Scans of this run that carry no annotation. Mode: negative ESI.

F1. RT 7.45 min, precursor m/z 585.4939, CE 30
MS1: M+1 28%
over 50%: 253.2179
15 to 50%: 61.9886
up to 15%: 254.2209 / 567.2883

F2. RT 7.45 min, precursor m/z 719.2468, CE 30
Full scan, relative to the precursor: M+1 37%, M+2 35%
over 50%: 116.9288
15 to 50%: 253.2180 / 682.6361
up to 15%: 117.9295 / 241.2190 / 254.2207 / 255.2331 / 267.2340 / 383.3553 / 426.3974 / 438.3988 / 683.6384

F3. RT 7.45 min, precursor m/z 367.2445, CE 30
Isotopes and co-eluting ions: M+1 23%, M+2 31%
over 50%: 75.9470 / 124.1238 / 312.2264

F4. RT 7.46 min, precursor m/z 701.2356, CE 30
over 50%: 116.9289 / 654.6060
15 to 50%: 253.2179 / 281.2497 / 355.3207 / 655.3392 / 655.6102
up to 15%: 78.9596 / 117.9292 / 152.9962 / 254.2218 / 255.2333 / 267.2343 / 282.2529 / 283.2637 / 284.2646 / 309.3184 / 356.3284 / 398.3647 / 399.3703 / 410.3668 / 656.3424

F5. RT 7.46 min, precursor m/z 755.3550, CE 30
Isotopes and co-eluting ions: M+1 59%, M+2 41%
over 50%: 116.9288
15 to 50%: 279.2342 / 339.3279 / 584.3036 / 585.3031
up to 15%: 100.9338 / 114.9346 / 117.9294 / 152.9960 / 277.2166 / 278.2188 / 281.2497 / 340.3320 / 423.3302 / 423.4200 / 462.2670 / 583.3018 / 586.3039

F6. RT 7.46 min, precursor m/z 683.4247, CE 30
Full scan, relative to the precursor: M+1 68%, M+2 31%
over 50%: 383.3535 / 505.3218
15 to 50%: 337.3488 / 426.3957 / 438.3960 / 506.3241
up to 15%: 255.2337 / 267.2336 / 284.2604 / 338.3517 / 365.3435 / 382.3694 / 384.3570 / 408.3854 / 424.3792 / 427.4001 / 439.3987 / 475.4142 / 664.6276

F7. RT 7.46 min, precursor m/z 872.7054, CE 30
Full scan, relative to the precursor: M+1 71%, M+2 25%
over 50%: 872.7040
up to 15%: 96.9603 / 96.9694 / 97.0805 / 100.9338 / 116.9288 / 501.3640 / 502.3659 / 705.5007 / 741.6076 / 812.6763 / 819.5877

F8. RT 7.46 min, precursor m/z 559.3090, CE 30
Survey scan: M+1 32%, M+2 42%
over 50%: 96.9602 / 391.2338
15 to 50%: 153.8816 / 219.1893 / 308.7033 / 492.2476

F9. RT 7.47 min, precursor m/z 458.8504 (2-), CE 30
over 50%: 501.3628 / 872.7076
15 to 50%: 370.3325 / 529.3957 / 531.4078 / 557.4263 / 558.4282 / 873.7163
up to 15%: 96.9606 / 100.0409 / 123.4589 / 247.0872 / 328.3224 / 414.2315 / 502.3663 / 530.4012 / 545.3926 / 741.2261 / 814.9127

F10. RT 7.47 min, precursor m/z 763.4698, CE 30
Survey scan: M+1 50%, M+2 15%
over 50%: 116.9288
15 to 50%: 627.5229
up to 15%: 99.9260 / 117.9289 / 255.2336 / 584.3012 / 585.2999 / 628.5255 / 630.5292

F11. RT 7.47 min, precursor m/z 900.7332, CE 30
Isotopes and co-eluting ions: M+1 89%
over 50%: 900.7366
up to 15%: 96.9604 / 100.0842 / 114.9346 / 116.9291 / 253.2171 / 511.1676 / 529.3940 / 530.3977 / 575.1118 / 625.2598 / 627.5169 / 645.5317 / 646.5309 / 671.2399 / 747.4559 / 748.4677 / 749.4550 / 750.4561 / 768.4715 / 840.7180 / 858.7236

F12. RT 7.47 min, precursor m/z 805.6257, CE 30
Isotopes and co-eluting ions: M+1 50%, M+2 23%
over 50%: 627.5228
15 to 50%: 628.5256
up to 15%: 116.9288 / 255.2353 / 281.2496 / 282.2518 / 759.6191

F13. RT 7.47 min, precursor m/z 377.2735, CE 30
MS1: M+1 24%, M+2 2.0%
over 50%: 73.8853 / 283.2663 / 352.1570 / 365.7293

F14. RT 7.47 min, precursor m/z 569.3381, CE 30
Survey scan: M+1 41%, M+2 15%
over 50%: 391.2353 / 392.2372 / 393.2356
up to 15%: 394.2373 / 507.3284 / 524.3376 / 525.3386

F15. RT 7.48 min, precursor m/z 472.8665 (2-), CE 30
over 50%: 529.3948
15 to 50%: 341.0730 / 370.3329 / 530.4001 / 900.7388 / 901.7302
up to 15%: 100.0412 / 149.1316 / 159.0633 / 266.9015 / 267.2716 / 299.5107 / 322.3112 / 338.3056 / 365.2668 / 383.1214 / 531.4066 / 573.4252 / 605.2645 / 898.7218 / 899.7625 / 902.7548

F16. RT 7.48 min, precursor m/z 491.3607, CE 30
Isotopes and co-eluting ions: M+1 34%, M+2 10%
over 50%: 433.2643
up to 15%: 434.2666

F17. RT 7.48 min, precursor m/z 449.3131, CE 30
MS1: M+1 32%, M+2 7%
over 50%: 84.0460 / 96.9605 / 100.0407 / 271.0345 / 370.3330 / 420.1589
15 to 50%: 55.0328 / 133.8509 / 267.2702 / 322.3114

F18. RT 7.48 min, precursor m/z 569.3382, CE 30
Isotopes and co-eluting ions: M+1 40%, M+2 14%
over 50%: 391.2351 / 392.2374 / 393.2352
up to 15%: 394.2361 / 480.4437 / 506.3241 / 507.3183 / 524.3336 / 525.3322

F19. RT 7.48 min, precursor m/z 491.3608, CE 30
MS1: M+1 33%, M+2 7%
over 50%: 435.2642
15 to 50%: 434.2660
up to 15%: 75.9136 / 186.9119 / 283.2659 / 419.1244 / 436.2659

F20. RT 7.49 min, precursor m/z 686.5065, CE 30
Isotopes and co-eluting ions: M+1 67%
over 50%: 96.9603
15 to 50%: 116.9288 / 253.2169 / 283.2648 / 507.3207 / 508.3223
up to 15%: 116.9200 / 152.9977 / 241.2193 / 255.2334 / 269.2476 / 281.2493 / 353.3433 / 447.9308 / 506.3201

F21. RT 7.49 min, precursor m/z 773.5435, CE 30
over 50%: 116.9288
15 to 50%: 281.2494
up to 15%: 117.9290 / 196.8954 / 277.2184 / 640.9952

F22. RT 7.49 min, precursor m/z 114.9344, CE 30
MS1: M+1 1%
over 50%: 114.9344
up to 15%: 97.9316

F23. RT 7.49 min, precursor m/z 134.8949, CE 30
over 50%: 134.8950
up to 15%: 102.9294

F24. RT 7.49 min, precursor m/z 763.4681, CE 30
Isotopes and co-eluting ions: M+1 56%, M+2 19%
over 50%: 116.9288
15 to 50%: 627.5225
up to 15%: 99.9263 / 117.9293 / 255.2333 / 584.3016 / 585.3012 / 628.5266

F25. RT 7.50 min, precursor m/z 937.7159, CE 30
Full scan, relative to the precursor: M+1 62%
over 50%: 116.9289
up to 15%: 99.9260 / 100.9340 / 117.9288 / 144.9240 / 241.2173 / 279.2330 / 355.3216 / 383.3566 / 388.9682 / 503.0572 / 526.1851 / 540.2040 / 541.2115 / 612.2266 / 627.2556 / 652.5934 / 654.6077 / 682.6395 / 683.6381 / 749.4584 / 767.4665

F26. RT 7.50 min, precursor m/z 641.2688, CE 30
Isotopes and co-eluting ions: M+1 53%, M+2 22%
over 50%: 116.9288 / 511.1690
15 to 50%: 117.9291
up to 15%: 118.9273 / 283.2650 / 463.2743 / 464.2783 / 465.2742 / 505.3268 / 506.3258 / 507.3213 / 512.1686 / 625.2547

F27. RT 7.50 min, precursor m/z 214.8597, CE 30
over 50%: 197.8570 / 214.8600
15 to 50%: 114.9344 / 116.9290
up to 15%: 134.0074 / 198.8588

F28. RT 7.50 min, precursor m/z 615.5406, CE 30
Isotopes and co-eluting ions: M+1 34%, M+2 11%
over 50%: 283.2649
up to 15%: 284.2688

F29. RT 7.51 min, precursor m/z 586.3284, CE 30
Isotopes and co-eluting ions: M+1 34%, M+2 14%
over 50%: 62.8385 / 63.8718 / 77.9707 / 188.7597 / 218.6664 / 324.5787 / 351.2688

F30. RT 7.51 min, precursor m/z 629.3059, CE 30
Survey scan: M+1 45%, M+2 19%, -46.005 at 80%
over 50%: 112.2135 / 134.7272 / 163.7583 / 174.1086 / 210.6181 / 459.7602 / 625.7406

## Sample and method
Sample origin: Staphylococcus xylosus
MS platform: Thermo Orbitrap Exploris 120
Group: psychrophile
Material: sterilized milk culture
Method: negative ion mode
Treatment: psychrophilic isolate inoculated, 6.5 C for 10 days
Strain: isolate E63
Sample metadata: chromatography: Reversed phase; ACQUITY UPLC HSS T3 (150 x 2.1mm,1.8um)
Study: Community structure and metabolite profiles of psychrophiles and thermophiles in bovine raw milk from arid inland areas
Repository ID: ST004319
